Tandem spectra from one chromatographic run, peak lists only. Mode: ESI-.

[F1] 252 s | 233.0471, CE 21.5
53.019|0.028; 83.049|0.065; 118.101|0.021; 174.074|0.027; 233.047|1.000

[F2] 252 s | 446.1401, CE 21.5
99.924|0.793; 100.932|0.156; 115.919|0.302; 144.922|0.396; 314.080|0.100; 401.142|1.000

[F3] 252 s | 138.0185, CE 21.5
94.036|0.048; 108.020|0.115; 125.912|0.034; 138.018|1.000

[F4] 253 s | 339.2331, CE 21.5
163.111|0.036; 339.233|1.000

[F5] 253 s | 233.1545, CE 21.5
69.103|0.119; 83.049|0.009; 99.007|0.006; 114.965|0.005; 188.942|0.005; 233.154|1.000

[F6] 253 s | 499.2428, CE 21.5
163.033|0.134; 163.112|0.007; 323.122|0.033; 335.121|0.005; 499.243|1.000

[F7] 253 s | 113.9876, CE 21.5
68.994|1.000; 69.998|0.911; 97.930|0.833; 113.988|0.225

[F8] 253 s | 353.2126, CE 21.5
69.986|0.115; 97.266|0.011; 99.474|0.010; 139.560|0.011; 195.331|0.011; 244.257|0.011
353.212|1.000

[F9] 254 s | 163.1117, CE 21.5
67.018|0.110; 99.924|0.128; 115.920|0.117; 116.927|0.521; 118.923|1.000; 118.991|0.558
119.049|0.397; 130.129|0.104; 133.911|0.101; 134.894|0.205; 142.924|0.293; 156.103|0.101
160.987|0.106; 163.112|0.611

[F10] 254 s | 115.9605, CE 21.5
99.924|1.000; 115.959|0.052

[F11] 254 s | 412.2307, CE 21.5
58.058|0.017; 112.985|0.017; 163.033|0.128; 164.036|0.189; 165.028|1.000; 166.032|0.438
400.097|0.020; 412.237|0.031

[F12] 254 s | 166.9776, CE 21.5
57.975|0.007; 135.010|0.011; 138.822|0.005; 166.981|1.000

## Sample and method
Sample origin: Solanum lycopersicum
Mass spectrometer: Thermo Q Exactive Plus Orbitrap
Strain: Moneymaker
Method: C30 reversed phase, negative mode
Extract: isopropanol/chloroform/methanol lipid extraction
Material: roots
Treatment: control (no waterlogging)
Sample: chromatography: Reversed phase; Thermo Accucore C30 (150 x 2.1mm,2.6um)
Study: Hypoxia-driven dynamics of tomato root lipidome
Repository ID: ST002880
